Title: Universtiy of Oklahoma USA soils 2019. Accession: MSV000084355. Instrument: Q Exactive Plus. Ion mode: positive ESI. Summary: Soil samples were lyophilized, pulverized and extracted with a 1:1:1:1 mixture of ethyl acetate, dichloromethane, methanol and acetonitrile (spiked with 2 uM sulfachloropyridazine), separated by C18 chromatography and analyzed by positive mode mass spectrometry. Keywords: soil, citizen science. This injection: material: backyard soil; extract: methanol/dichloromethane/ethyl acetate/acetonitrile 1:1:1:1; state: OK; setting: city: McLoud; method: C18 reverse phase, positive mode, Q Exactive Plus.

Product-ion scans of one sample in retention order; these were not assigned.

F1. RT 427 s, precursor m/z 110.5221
strong (>30%): 87.0044
medium (5-30%): 56.9655 72.9376 77.9992 88.0046 88.0235 96.0096 97.0098 99.0141
weak (<5%): 60.0451 69.0453 70.0656 79.0183 90.9480 97.0286

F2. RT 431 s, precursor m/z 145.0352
strong (>30%): 62.9297 121.9662 122.0193
medium (5-30%): 84.9601 97.0078 103.9558 145.0352
weak (<5%): 60.9872 78.9975

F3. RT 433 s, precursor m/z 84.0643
strong (>30%): 56.0502

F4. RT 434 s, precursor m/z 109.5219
strong (>30%): 87.0044
medium (5-30%): 77.9992 96.0096
weak (<5%): 69.0454 72.9375 86.0069 90.9479 98.0139

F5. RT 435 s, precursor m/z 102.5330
strong (>30%): 56.9655 79.0184
medium (5-30%): 70.0132 88.0234

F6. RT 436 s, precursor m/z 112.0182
strong (>30%): 77.0132 89.0023 98.0076
medium (5-30%): 56.9654 68.0081 84.0809 86.0183 88.0048 93.9771 100.0115 112.0180
weak (<5%): 85.9333 94.9045

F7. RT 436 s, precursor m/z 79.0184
strong (>30%): 63.9983 79.0217
medium (5-30%): 61.0113 71.3461
weak (<5%): 62.0194 75.3594

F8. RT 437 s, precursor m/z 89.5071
strong (>30%): 72.0813
medium (5-30%): 61.0291 70.0656 72.0449

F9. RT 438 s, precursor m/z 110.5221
strong (>30%): 87.0044
medium (5-30%): 56.9655 69.0452 72.9377 77.9991 88.0046 88.0235 96.0097 97.0098 99.0140
weak (<5%): 60.0450 69.0704 79.0184 90.9482 97.0289

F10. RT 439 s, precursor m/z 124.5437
strong (>30%): 83.0608
medium (5-30%): 84.0449 84.0560 107.0605

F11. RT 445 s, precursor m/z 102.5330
strong (>30%): 56.9655 79.0184
medium (5-30%): 70.0131 88.0236

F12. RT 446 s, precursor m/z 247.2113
strong (>30%): 124.0870 247.2107
medium (5-30%): 156.0806
weak (<5%): 57.0706 83.0607 100.1123 148.0870 165.1135

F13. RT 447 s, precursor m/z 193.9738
strong (>30%): 135.0440
medium (5-30%): 58.0658 107.0493
weak (<5%): 152.9463 170.9578

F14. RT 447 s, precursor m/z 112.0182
strong (>30%): 89.0023 98.0076
medium (5-30%): 56.9655 70.0656 77.0133 88.0046 95.0244 112.0180
weak (<5%): 68.0081 80.9483 84.0808 100.0122

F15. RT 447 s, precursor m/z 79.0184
strong (>30%): 63.9983 79.0217
medium (5-30%): 61.0113
weak (<5%): 53.2120 62.0191 70.9247

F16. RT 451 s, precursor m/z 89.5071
strong (>30%): 72.0814
medium (5-30%): 61.0289 70.0657 72.0450

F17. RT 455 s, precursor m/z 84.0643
strong (>30%): 56.0502
weak (<5%): 67.0548 77.0374 80.1152

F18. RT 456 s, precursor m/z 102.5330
strong (>30%): 56.9655 79.0184
medium (5-30%): 70.0133 88.0235

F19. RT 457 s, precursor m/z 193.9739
strong (>30%): 135.0440
medium (5-30%): 58.0658 107.0494
weak (<5%): 152.9457 176.0702

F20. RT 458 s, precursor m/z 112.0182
strong (>30%): 89.0024 98.0076
medium (5-30%): 56.9655 77.0132 88.0048 112.0180
weak (<5%): 68.0081 68.0501 70.0657 77.0356 84.0808 86.0183 95.0246 100.0130 107.0126

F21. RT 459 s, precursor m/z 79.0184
strong (>30%): 63.9983 79.0218
medium (5-30%): 61.0113 71.8286
weak (<5%): 52.2889 60.5856 63.9350 67.1791 72.7989 73.8969 77.4499

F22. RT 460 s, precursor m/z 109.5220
strong (>30%): 87.0045
medium (5-30%): 77.9993 96.0097 98.0140
weak (<5%): 69.0453 72.9377 86.0067 90.9482

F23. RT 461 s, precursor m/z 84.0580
strong (>30%): 56.0502 84.0560
medium (5-30%): 70.0226
weak (<5%): 67.0548 77.8931 79.9720 82.0154

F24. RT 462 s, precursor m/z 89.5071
strong (>30%): 72.0813
medium (5-30%): 61.0291 70.0658 72.0451

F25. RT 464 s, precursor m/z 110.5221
strong (>30%): 87.0044 88.0046
medium (5-30%): 69.0453 72.9376 77.9992 96.0096 97.0099 99.0140
weak (<5%): 56.9655 60.0450 70.0657 83.0609 90.9480 93.0451

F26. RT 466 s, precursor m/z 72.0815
strong (>30%): 55.0550 72.0813
medium (5-30%): 57.0580
weak (<5%): 53.0394 55.0185 66.9769

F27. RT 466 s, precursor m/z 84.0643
strong (>30%): 56.0502
weak (<5%): 67.0548

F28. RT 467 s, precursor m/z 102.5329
strong (>30%): 56.9655 79.0183
medium (5-30%): 70.0132 88.0236
weak (<5%): 72.9119

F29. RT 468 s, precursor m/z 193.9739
strong (>30%): 135.0440
medium (5-30%): 58.0658 107.0494

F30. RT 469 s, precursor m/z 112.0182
strong (>30%): 89.0023 98.0076
medium (5-30%): 112.0182
weak (<5%): 56.9654 68.0079 70.0296 70.0659 77.0133 84.0814 88.0047 95.0243 97.0099 100.0136 101.0115 107.0126
